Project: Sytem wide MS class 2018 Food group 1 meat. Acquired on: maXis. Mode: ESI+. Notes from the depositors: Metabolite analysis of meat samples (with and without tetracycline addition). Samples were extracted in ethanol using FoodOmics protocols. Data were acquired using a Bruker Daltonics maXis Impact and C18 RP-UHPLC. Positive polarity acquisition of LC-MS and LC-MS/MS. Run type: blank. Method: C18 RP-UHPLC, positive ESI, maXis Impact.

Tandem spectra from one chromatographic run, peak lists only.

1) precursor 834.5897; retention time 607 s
834.5983  739
831.7226  46
778.5361  46
777.5355  113
776.5325  175
775.5278  488
774.5365  52
768.5775  143
767.5790  566
766.5740  999
747.4769  77
709.4953  87
708.5035  243
707.5003  499
653.5451  112
652.5365  303
651.5341  539
631.5601  53
630.5577  63
629.5563  184
583.5103  56
561.5175  86
469.2793  42
279.2689  88
184.0726  250
146.9825  862
86.0957  60

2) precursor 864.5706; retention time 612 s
864.5778  56
862.6341  79
804.5460  67
801.7078  60
799.6014  83
798.5945  551
797.5871  458
796.5836  999
794.5823  72
793.5984  126
792.5863  121
740.5308  76
739.5197  159
738.5117  101
737.5148  305
734.5200  122
733.5200  98
615.5226  121
614.5037  71
613.5145  174
591.5326  111
467.2574  54
305.9821  564
303.9873  80
207.9995  55
146.9804  492

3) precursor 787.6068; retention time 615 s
787.6055  31
784.5845  35
733.5164  188
609.5236  33
605.5506  113
185.0764  92
184.0728  999
146.9815  122

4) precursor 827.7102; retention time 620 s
827.7106  999
825.6298  79
824.6168  157
768.5859  32
767.5833  72
767.5403  44
766.5668  138
765.5443  118
708.4945  52
707.4961  71
642.5366  38
641.5956  52
641.5509  73
640.6025  37
600.4988  29
599.4979  31
577.5163  48
573.4816  35
572.4736  34
571.4680  83
549.4942  83
545.4529  42
523.4747  39
354.3118  44
353.3044  130
184.0726  324
146.9825  197
86.0962  57

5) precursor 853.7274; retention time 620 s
853.7233  999
850.6749  47
798.5989  60
797.5823  115
796.5882  141
792.5875  62
783.5584  62
782.5780  125
723.5007  65
599.5048  65
577.5199  51
570.3491  52
549.5024  47
184.0732  178
146.9824  49

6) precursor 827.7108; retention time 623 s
827.7113  999
825.6852  30
825.6202  93
824.6662  83
824.6108  170
771.5256  61
767.5651  37
766.5627  168
765.6002  68
765.5422  160
707.5104  43
642.5570  57
641.5912  55
641.5430  64
599.5034  34
573.4805  47
571.4690  77
551.5071  34
550.4921  54
549.4893  113
353.3005  141
207.9974  46
185.0745  42
184.0737  229
146.9831  194
86.0977  35

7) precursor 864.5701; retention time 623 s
862.6403  78
801.6974  67
799.6012  96
798.5959  174
797.5893  640
796.5828  999
794.5888  57
793.5931  88
792.5922  47
740.5289  44
739.5300  131
738.5135  178
737.5098  377
734.5253  58
733.5081  54
614.5135  84
613.5192  244
591.5312  117
305.9788  228
265.2555  43
164.9928  45
146.9820  450
86.0979  50

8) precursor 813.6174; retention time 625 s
813.6180  70
605.5482  40
207.9994  112
185.0745  75
184.0731  999
146.9804  56

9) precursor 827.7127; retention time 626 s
827.7112  999
825.6270  62
824.6190  108
767.5732  55
766.5466  106
765.5994  66
765.5331  57
708.5044  30
707.5054  52
642.5473  46
641.6111  66
641.5504  55
640.5959  38
577.5190  30
571.4660  83
551.5037  31
550.4960  49
549.4877  72
545.4598  40
523.4659  37
354.3120  38
353.3063  63
184.0740  133
146.9816  68

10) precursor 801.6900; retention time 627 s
801.6896  145
799.6046  133
798.5961  265
797.5844  44
740.5256  88
739.5240  241
738.5150  47
616.5314  45
615.5298  167
614.5175  43
522.3600  58
354.3073  47
353.3047  164
185.0772  51
184.0732  999
146.9811  167

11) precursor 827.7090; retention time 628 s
827.7103  999
825.6742  34
825.6214  55
824.6251  64
767.5914  33
766.5713  79
765.6019  34
765.5418  54
707.5051  31
641.5917  36
641.5450  54
599.5017  23
573.4832  29
572.4749  38
571.4803  59
549.4898  62
523.4786  35
353.3043  52
184.0730  132
146.9827  73

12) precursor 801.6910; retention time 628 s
801.6957  205
799.5984  144
798.5969  373
797.5928  40
741.5347  43
740.5289  133
739.5248  272
738.5109  36
616.5326  56
615.5302  207
614.5220  58
593.5410  36
522.3571  47
354.3102  51
353.3050  217
185.0763  92
184.0730  999
146.9815  165
124.9991  42
86.0990  43

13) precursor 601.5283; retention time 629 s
601.5293  999
599.5116  52

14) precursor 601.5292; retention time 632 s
601.5280  999
601.4766  124

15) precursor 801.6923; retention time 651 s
801.6909  354
799.6093  131
798.5962  207
797.5918  49
740.5267  70
739.5242  151
738.5126  52
616.5252  36
615.5303  121
593.5466  40
592.5336  36
523.4728  60
353.3034  117
185.0779  84
184.0731  999
146.9829  185
125.0020  49

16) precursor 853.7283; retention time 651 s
853.7255  999
796.5797  98
737.5045  76
429.0901  85
371.1011  141
356.0652  134
355.0684  285
319.2218  71

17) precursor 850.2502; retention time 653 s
445.1249  99
431.0871  68
430.0865  103
429.0924  379
415.0403  100
372.1031  105
371.1060  488
361.0215  86
360.0301  134
359.0283  574
358.0627  77
357.0689  206
356.0705  505
355.0708  999
341.0188  83
301.0555  79
300.0647  191
299.0621  407
297.0811  108
286.0096  95
285.0108  223
281.0510  130
225.0441  120
224.0618  83
223.0611  209
167.0542  91
149.0401  70
146.9804  109

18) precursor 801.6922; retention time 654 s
801.6933  730
799.6097  92
798.5966  243
740.5292  84
739.5204  189
738.5153  49
615.5265  139
614.5269  66
523.4630  49
353.3069  172
184.0726  999
146.9831  201

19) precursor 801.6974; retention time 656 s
801.6973  374
799.5928  135
798.5947  270
740.5239  90
739.5195  227
615.5308  93
593.5475  50
573.4781  54
551.4965  58
545.4553  56
524.4725  50
523.4772  88
354.3072  52
353.3051  191
185.0770  77
184.0733  999
146.9803  111

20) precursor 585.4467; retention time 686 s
585.4506  999
529.3939  85

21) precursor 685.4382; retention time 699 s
685.4352  999

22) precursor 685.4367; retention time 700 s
685.4362  999

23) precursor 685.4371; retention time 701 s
685.4373  999
685.2980  6

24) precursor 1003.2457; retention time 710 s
1003.2457  999
447.1165  52
430.0854  56
429.0942  57
373.0989  69
371.0999  52
359.0266  60
357.0607  86
356.0736  89
355.0689  57

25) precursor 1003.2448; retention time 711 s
1003.2440  999
431.0909  34
429.0903  41
372.0984  44
371.1004  112
361.0307  33
359.0272  100
357.0698  76
356.0735  81
355.0693  190
299.0634  50

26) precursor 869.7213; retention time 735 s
869.7218  999
867.6978  139
614.4930  47
613.4763  77
587.4648  40
321.2392  63
317.2087  38
293.2061  69

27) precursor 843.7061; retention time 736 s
843.7067  999
841.6854  71
616.4960  37
615.4957  49
588.4703  51
587.4667  85
565.4862  28
322.2407  33
321.2416  88
293.2120  30

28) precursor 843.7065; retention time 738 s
843.7047  999
841.6943  66
615.4945  43
588.4651  49
587.4577  111
523.4683  29
322.2370  39
321.2363  88
293.2084  45

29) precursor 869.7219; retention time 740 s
869.7227  999
867.7148  105
614.4818  35
613.4846  100
587.4567  41
321.2376  83

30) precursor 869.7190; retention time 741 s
869.7177  999
867.6990  85
802.7031  28
615.4945  44
614.4809  40
613.4762  111
588.4691  30
587.4579  43
577.5199  29
321.2429  54
293.2092  82

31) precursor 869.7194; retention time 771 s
869.7211  999
867.7126  62
614.4949  33
613.4793  63
587.4655  38
319.2271  26
294.2127  24
293.2071  72

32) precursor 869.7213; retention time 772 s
869.7218  999
867.7011  55
615.4850  22
613.4779  56
587.4653  38
321.2363  21
294.2136  40
293.2089  114

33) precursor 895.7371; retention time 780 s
895.7385  999
893.7146  87
828.7095  65
827.7039  105
639.4953  30
613.4808  57
319.2220  32
293.2120  33
